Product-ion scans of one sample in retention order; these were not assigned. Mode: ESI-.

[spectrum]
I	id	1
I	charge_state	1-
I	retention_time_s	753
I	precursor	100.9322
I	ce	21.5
|Mass|Int.|
|---|---|
|55.9467|0.014|
|68.9567|0.012|
|100.9322|1.000|

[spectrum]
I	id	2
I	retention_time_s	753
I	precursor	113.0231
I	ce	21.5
|Mass|Int.|
|---|---|
|68.9943|1.000|

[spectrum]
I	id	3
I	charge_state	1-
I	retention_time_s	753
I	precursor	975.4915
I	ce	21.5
|Mass|Int.|
|---|---|
|90.9320|0.116|
|91.9299|0.142|
|102.9321|0.041|
|132.9459|0.034|
|146.9223|0.342|
|147.9195|0.188|
|148.9380|0.087|
|149.9358|1.000|
|163.0317|0.060|
|192.9286|0.242|
|193.9260|0.680|
|548.9853|0.038|

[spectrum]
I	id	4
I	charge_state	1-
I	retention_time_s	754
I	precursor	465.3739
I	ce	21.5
|Mass|Int.|
|---|---|
|112.0421|0.006|
|136.0674|0.006|
|163.0312|0.008|
|231.2179|0.007|
|290.7385|0.008|
|465.3737|1.000|

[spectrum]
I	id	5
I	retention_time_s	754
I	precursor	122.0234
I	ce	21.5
|Mass|Int.|
|---|---|
|51.8306|0.049|
|55.3194|0.048|
|60.2101|0.045|
|70.2581|0.431|
|86.0373|0.051|
|94.0282|0.378|
|122.0236|1.000|

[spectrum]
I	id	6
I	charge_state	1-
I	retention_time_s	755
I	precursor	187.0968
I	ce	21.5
|Mass|Int.|
|---|---|
|59.0124|0.017|
|125.0959|0.431|
|126.0993|0.032|
|142.8967|0.022|
|143.0706|0.018|
|143.1067|0.013|
|143.8980|0.040|
|158.8918|0.023|
|159.8927|0.045|
|169.0864|0.013|
|187.0969|1.000|

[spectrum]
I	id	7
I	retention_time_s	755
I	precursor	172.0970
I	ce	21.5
|Mass|Int.|
|---|---|
|52.2103|0.062|
|84.5405|0.065|
|97.2685|0.169|
|103.7740|0.078|
|111.0802|1.000|
|154.9486|0.077|
|172.0967|0.954|

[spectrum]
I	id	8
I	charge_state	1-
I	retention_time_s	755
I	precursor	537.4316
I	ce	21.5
|Mass|Int.|
|---|---|
|64.0129|0.016|
|498.4255|0.019|
|537.4317|1.000|

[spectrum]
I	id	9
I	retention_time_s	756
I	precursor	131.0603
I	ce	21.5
|Mass|Int.|
|---|---|
|65.9975|0.024|
|69.0333|0.033|
|85.0643|0.057|
|87.0438|0.211|
|113.9249|0.125|
|131.0604|1.000|

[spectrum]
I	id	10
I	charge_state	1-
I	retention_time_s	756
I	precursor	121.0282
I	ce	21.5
|Mass|Int.|
|---|---|
|59.6163|0.034|
|70.6653|0.238|
|94.0282|0.051|
|121.0282|1.000|

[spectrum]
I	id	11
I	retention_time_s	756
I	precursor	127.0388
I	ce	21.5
|Mass|Int.|
|---|---|
|76.0072|0.437|
|83.0487|1.000|
|99.0074|0.421|
|108.9911|0.404|

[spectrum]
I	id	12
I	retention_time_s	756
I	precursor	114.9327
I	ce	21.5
|Mass|Int.|
|---|---|
|68.9943|0.203|
|71.0487|0.053|
|97.9296|0.103|
|98.0232|0.063|
|99.9244|0.516|
|114.9328|1.000|

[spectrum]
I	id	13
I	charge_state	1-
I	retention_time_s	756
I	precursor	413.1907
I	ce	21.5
|Mass|Int.|
|---|---|
|61.2892|0.063|
|72.3787|0.065|
|79.3778|0.065|
|80.5852|0.059|
|93.3745|0.056|
|97.2631|0.065|
|97.2684|0.163|
|194.0154|1.000|
|206.0481|0.074|
|219.4052|0.123|
|231.0907|0.078|

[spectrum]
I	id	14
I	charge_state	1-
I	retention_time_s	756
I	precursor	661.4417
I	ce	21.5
|Mass|Int.|
|---|---|
|163.0326|1.000|
|661.4409|0.039|

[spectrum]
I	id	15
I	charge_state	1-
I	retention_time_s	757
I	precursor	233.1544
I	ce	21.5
|Mass|Int.|
|---|---|
|70.8923|0.043|
|73.0947|0.007|
|83.0487|0.009|
|159.0649|0.017|
|162.8042|0.008|
|188.9422|0.009|
|233.1543|1.000|

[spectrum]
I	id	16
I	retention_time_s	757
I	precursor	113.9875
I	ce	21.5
|Mass|Int.|
|---|---|
|60.0037|0.076|
|68.9942|1.000|
|69.9976|1.000|
|70.0281|0.090|
|71.0312|0.362|
|73.9884|0.078|
|97.9297|0.182|
|113.9878|0.133|

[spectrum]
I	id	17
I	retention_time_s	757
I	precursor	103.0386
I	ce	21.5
|Mass|Int.|
|---|---|
|57.0331|1.000|
|59.0487|0.381|
|77.9256|0.093|
|103.0387|0.413|

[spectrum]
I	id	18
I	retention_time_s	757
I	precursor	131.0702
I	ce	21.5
|Mass|Int.|
|---|---|
|59.0437|0.149|
|85.0647|0.502|
|87.0436|0.972|
|99.9246|0.229|
|113.9249|0.758|
|126.8471|0.147|
|131.0703|1.000|

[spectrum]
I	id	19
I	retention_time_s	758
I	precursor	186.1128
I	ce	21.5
|Mass|Int.|
|---|---|
|64.9931|0.020|
|125.0960|0.574|
|139.0476|0.021|
|142.8967|0.071|
|158.8921|0.079|
|169.0866|0.031|
|186.1127|1.000|

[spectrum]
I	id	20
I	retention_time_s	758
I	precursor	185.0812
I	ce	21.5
|Mass|Int.|
|---|---|
|97.0642|0.098|
|123.0798|0.215|
|125.0958|0.374|
|140.8986|0.558|
|141.0909|1.000|
|156.8809|0.132|
|156.8938|0.928|
|185.0814|0.573|

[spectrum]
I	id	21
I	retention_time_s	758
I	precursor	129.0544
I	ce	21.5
|Mass|Int.|
|---|---|
|72.0533|0.199|
|72.9301|0.239|
|85.0283|1.000|
|101.0230|0.321|
|126.0337|0.248|
|129.0545|0.222|

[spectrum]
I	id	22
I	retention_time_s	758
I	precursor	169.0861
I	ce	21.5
|Mass|Int.|
|---|---|
|57.9754|0.036|
|71.0486|0.084|
|97.0644|0.073|
|113.8974|0.044|
|125.0594|0.109|
|125.0958|1.000|
|169.0861|0.334|

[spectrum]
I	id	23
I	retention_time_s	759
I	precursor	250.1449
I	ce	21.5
|Mass|Int.|
|---|---|
|110.9968|0.022|
|134.9852|0.038|
|200.0009|0.026|
|250.1448|1.000|

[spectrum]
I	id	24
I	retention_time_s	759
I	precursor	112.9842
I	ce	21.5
|Mass|Int.|
|---|---|
|68.9942|1.000|
|112.9843|0.104|

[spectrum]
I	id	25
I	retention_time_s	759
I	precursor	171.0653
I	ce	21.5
|Mass|Int.|
|---|---|
|111.0795|0.094|
|127.0752|1.000|
|127.1118|0.068|
|171.0660|0.325|

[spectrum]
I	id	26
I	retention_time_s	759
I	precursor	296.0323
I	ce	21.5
|Mass|Int.|
|---|---|
|52.9783|0.031|
|220.1141|0.038|
|296.0323|1.000|

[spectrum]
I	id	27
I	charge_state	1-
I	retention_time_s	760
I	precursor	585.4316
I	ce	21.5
|Mass|Int.|
|---|---|
|65.0496|0.053|
|163.0332|0.045|
|234.9922|0.016|
|258.1241|0.015|
|266.3223|0.016|
|557.4140|0.022|
|583.7177|0.018|
|585.4303|1.000|

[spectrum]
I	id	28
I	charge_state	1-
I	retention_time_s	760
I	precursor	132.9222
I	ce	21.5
|Mass|Int.|
|---|---|
|100.9322|0.069|
|115.9194|1.000|
|116.9194|0.036|
|132.9222|0.201|

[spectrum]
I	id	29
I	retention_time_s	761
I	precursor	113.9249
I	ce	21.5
|Mass|Int.|
|---|---|
|68.9943|0.574|
|69.9976|0.545|
|78.9163|0.039|
|78.9207|0.036|
|97.9298|0.065|
|113.9250|1.000|

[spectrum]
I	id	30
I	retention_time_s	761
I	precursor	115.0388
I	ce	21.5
|Mass|Int.|
|---|---|
|68.9944|0.293|
|71.0486|0.091|
|97.9299|0.117|
|99.9244|1.000|
|115.0384|0.085|

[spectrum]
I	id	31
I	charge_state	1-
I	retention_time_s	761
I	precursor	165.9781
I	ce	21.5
|Mass|Int.|
|---|---|
|57.9744|0.007|
|134.0058|0.009|
|165.9781|1.000|

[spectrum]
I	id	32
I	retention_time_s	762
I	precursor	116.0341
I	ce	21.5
|Mass|Int.|
|---|---|
|73.0280|0.080|
|98.0234|0.061|
|99.9243|1.000|
|100.9247|0.053|
|116.0337|0.044|

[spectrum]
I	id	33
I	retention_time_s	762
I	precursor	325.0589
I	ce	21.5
|Mass|Int.|
|---|---|
|60.0292|0.040|
|105.1324|0.045|
|162.0247|0.357|
|163.0325|0.180|
|279.2320|0.048|
|325.0591|1.000|

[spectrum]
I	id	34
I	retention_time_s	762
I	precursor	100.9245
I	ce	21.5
|Mass|Int.|
|---|---|
|91.0929|0.035|
|100.9246|1.000|

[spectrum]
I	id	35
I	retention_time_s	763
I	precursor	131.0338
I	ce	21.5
|Mass|Int.|
|---|---|
|84.0926|0.139|
|85.0641|0.319|
|87.0437|1.000|
|98.0079|0.131|
|99.9244|0.219|
|113.9250|0.896|
|131.0341|0.661|

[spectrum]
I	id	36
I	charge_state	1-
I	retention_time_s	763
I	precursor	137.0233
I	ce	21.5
|Mass|Int.|
|---|---|
|65.9660|0.092|
|86.9081|0.091|
|93.0332|0.980|
|108.0200|0.109|
|137.0233|1.000|

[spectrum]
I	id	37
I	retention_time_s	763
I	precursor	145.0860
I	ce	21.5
|Mass|Int.|
|---|---|
|83.0488|0.124|
|99.0802|0.046|
|100.9322|0.372|
|101.0593|0.120|
|101.9327|0.041|
|115.9194|1.000|
|116.9196|0.109|
|116.9271|0.032|
|145.0858|0.096|

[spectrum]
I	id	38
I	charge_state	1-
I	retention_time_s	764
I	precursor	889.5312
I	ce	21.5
|Mass|Int.|
|---|---|
|68.9944|0.157|
|112.9843|1.000|
|163.0327|0.560|
|219.2110|0.053|
|445.9682|0.032|

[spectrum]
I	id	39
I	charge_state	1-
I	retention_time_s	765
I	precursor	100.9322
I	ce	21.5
|Mass|Int.|
|---|---|
|99.9244|0.339|
|100.9246|0.343|
|100.9322|1.000|
|101.0229|0.025|

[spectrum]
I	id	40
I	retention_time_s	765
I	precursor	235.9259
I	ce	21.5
|Mass|Int.|
|---|---|
|60.9345|0.047|
|68.9943|0.409|
|68.9986|1.000|
|91.9304|0.078|
|103.9186|0.062|
|126.9101|0.053|
|174.0085|0.105|
|176.0246|0.304|
|178.0398|0.399|

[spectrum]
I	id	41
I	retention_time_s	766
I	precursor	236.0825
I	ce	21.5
|Mass|Int.|
|---|---|
|91.9297|0.293|
|98.0732|0.131|
|101.1339|0.146|
|103.9179|0.123|
|114.9102|0.123|
|135.9928|0.174|
|174.0083|0.317|
|176.0242|0.849|
|178.0399|1.000|
|236.0851|0.285|

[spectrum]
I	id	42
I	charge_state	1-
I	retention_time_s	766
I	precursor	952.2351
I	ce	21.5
|Mass|Int.|
|---|---|
|74.9893|0.044|
|91.0207|0.885|
|92.0199|0.044|
|92.9997|0.038|
|149.0083|0.041|
|163.0325|0.049|
|165.0399|1.000|
|166.0405|0.140|
|223.0279|0.406|
|224.0287|0.139|
|239.0595|0.310|
|240.0600|0.091|
|297.0475|0.111|
|313.0779|0.073|

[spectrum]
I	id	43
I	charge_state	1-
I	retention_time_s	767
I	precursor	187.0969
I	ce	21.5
|Mass|Int.|
|---|---|
|59.0123|0.015|
|125.0958|0.477|
|126.0995|0.021|
|142.8969|0.025|
|143.8981|0.038|
|158.8923|0.051|
|159.8929|0.066|
|169.0866|0.027|
|187.0969|1.000|

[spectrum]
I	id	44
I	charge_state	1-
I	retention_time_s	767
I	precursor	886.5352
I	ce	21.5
|Mass|Int.|
|---|---|
|100.9321|0.151|
|115.9194|0.385|
|158.9745|1.000|

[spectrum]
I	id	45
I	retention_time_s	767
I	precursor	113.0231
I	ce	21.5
|Mass|Int.|
|---|---|
|68.9943|1.000|

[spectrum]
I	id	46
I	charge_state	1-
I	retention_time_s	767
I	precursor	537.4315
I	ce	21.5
|Mass|Int.|
|---|---|
|80.0895|0.025|
|287.9398|0.032|
|414.8919|0.033|
|537.4315|1.000|

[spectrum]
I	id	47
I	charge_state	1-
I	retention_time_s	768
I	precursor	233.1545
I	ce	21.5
|Mass|Int.|
|---|---|
|70.8925|0.037|
|83.0486|0.016|
|97.0643|0.008|
|159.0648|0.023|
|163.0321|0.008|
|188.9436|0.010|
|233.1542|1.000|

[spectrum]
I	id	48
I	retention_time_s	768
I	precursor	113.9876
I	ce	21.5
|Mass|Int.|
|---|---|
|68.9942|1.000|
|69.9976|0.911|
|97.9299|0.113|
|113.9877|0.164|

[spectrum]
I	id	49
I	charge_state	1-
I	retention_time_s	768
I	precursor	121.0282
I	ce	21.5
|Mass|Int.|
|---|---|
|52.3947|0.023|
|53.5159|0.022|
|60.9025|0.024|
|71.1993|0.110|
|94.0283|0.075|
|121.0282|1.000|

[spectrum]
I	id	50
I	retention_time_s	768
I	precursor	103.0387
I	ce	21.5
|Mass|Int.|
|---|---|
|57.0331|1.000|
|59.0124|0.107|
|59.0486|0.279|
|100.9249|0.173|
|103.0387|0.579|

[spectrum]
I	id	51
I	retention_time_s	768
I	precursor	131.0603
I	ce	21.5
|Mass|Int.|
|---|---|
|61.9887|0.021|
|71.0296|0.123|
|85.0645|0.073|
|87.0437|0.265|
|99.9245|0.090|
|113.9252|0.184|
|131.0605|1.000|

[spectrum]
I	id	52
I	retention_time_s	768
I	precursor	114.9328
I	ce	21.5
|Mass|Int.|
|---|---|
|68.9943|0.323|
|69.0028|0.273|
|69.0071|0.489|
|71.0487|0.039|
|97.9298|0.094|
|99.9243|0.634|
|114.9328|1.000|

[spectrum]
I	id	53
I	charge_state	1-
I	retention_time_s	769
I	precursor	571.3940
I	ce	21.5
|Mass|Int.|
|---|---|
|147.0553|0.046|
|162.0248|0.019|
|163.0329|0.241|
|273.1062|0.028|
|322.7114|0.017|
|323.1935|0.019|
|543.4002|0.120|
|571.3941|1.000|

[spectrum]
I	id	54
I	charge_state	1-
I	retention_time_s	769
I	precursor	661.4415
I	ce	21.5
|Mass|Int.|
|---|---|
|163.0325|1.000|
|661.4411|0.046|

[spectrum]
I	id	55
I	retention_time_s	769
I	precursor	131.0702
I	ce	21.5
|Mass|Int.|
|---|---|
|52.9938|0.114|
|85.0644|0.355|
|87.0439|0.834|
|99.9244|0.493|
|113.9249|1.000|
|116.9417|0.115|
|131.0701|0.639|

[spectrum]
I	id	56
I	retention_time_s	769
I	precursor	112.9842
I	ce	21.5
|Mass|Int.|
|---|---|
|68.9943|1.000|
|112.9842|0.098|

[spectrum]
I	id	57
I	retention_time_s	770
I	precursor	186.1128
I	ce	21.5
|Mass|Int.|
|---|---|
|125.0598|0.024|
|125.0960|0.672|
|142.8971|0.079|
|143.0697|0.026|
|158.8921|0.092|
|169.0859|0.044|
|186.1128|1.000|

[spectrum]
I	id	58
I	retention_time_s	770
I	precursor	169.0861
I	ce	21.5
|Mass|Int.|
|---|---|
|70.0463|0.372|
|71.0486|0.132|
|97.0644|0.066|
|105.0262|0.034|
|124.0963|0.034|
|125.0596|0.071|
|125.0959|1.000|
|169.0862|0.398|

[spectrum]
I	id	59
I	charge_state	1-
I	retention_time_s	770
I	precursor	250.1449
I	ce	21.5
|Mass|Int.|
|---|---|
|70.6466|0.089|
|70.6511|0.052|
|103.9188|0.025|
|150.3848|0.018|
|212.3594|0.021|
|250.1447|1.000|

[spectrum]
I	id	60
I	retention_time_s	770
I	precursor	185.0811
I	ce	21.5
|Mass|Int.|
|---|---|
|101.0898|0.059|
|123.0805|0.087|
|125.0959|0.382|
|140.8989|0.347|
|141.0910|1.000|
|156.8939|0.478|
|185.0810|0.673|

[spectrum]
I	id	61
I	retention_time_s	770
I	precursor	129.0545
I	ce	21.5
|Mass|Int.|
|---|---|
|85.0283|1.000|
|99.9245|0.588|
|101.0230|0.476|
|111.1198|0.182|
|129.0548|0.530|

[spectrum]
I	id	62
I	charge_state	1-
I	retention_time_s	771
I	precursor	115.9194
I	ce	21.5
|Mass|Int.|
|---|---|
|99.9243|0.110|
|115.9194|1.000|

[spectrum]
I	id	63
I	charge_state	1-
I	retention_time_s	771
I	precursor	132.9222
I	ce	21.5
|Mass|Int.|
|---|---|
|100.9322|0.058|
|115.9194|1.000|
|116.9195|0.041|
|132.9222|0.189|

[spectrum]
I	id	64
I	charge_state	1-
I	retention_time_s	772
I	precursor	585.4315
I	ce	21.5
|Mass|Int.|
|---|---|
|65.0493|0.036|
|70.0990|0.019|
|131.0546|0.018|
|163.0327|0.083|
|212.0638|0.019|
|585.4279|1.000|

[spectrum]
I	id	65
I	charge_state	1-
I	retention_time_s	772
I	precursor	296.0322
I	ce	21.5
|Mass|Int.|
|---|---|
|88.8923|0.031|
|145.9151|0.029|
|296.0323|1.000|

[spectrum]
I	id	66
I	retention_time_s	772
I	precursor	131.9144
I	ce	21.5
|Mass|Int.|
|---|---|
|99.9245|0.064|
|100.9323|0.063|
|115.9194|1.000|

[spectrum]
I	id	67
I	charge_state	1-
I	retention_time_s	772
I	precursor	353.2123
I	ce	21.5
|Mass|Int.|
|---|---|
|67.7425|0.025|
|71.1708|0.043|
|71.1766|0.072|
|71.1799|0.054|
|117.5438|0.027|
|137.4845|0.023|
|168.9770|0.024|
|343.5165|0.025|
|353.2123|1.000|

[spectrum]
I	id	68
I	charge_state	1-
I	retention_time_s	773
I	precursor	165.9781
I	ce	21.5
|Mass|Int.|
|---|---|
|57.9744|0.009|
|134.0058|0.009|
|165.9781|1.000|

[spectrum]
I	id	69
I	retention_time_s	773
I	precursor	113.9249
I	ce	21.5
|Mass|Int.|
|---|---|
|68.9942|0.747|
|69.9976|0.703|
|97.9296|0.127|
|113.9249|1.000|

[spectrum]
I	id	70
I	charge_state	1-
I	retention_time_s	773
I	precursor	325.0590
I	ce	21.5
|Mass|Int.|
|---|---|
|81.9309|0.016|
|162.0248|0.322|
|163.0326|0.145|
|325.0589|1.000|

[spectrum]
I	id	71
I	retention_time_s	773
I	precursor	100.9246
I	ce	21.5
|Mass|Int.|
|---|---|
|65.9029|0.015|
|100.9246|1.000|

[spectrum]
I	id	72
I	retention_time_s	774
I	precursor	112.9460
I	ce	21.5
|Mass|Int.|
|---|---|
|68.9943|1.000|

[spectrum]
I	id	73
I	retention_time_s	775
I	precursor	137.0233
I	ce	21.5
|Mass|Int.|
|---|---|
|93.0332|0.866|
|137.0233|1.000|

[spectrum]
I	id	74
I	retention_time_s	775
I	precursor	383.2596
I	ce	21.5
|Mass|Int.|
|---|---|
|383.2591|0.069|
|383.3532|1.000|
|383.4346|0.006|
|383.4554|0.007|

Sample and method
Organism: Solanum lycopersicum
Mass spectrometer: Thermo Q Exactive Plus Orbitrap
This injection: method: C30 reversed phase, negative mode; strain: Moneymaker; treatment: control (no waterlogging); material: roots; extract: isopropanol/chloroform/methanol lipid extraction; chromatography: Reversed phase; Thermo Accucore C30 (150 x 2.1mm,2.6um)
Data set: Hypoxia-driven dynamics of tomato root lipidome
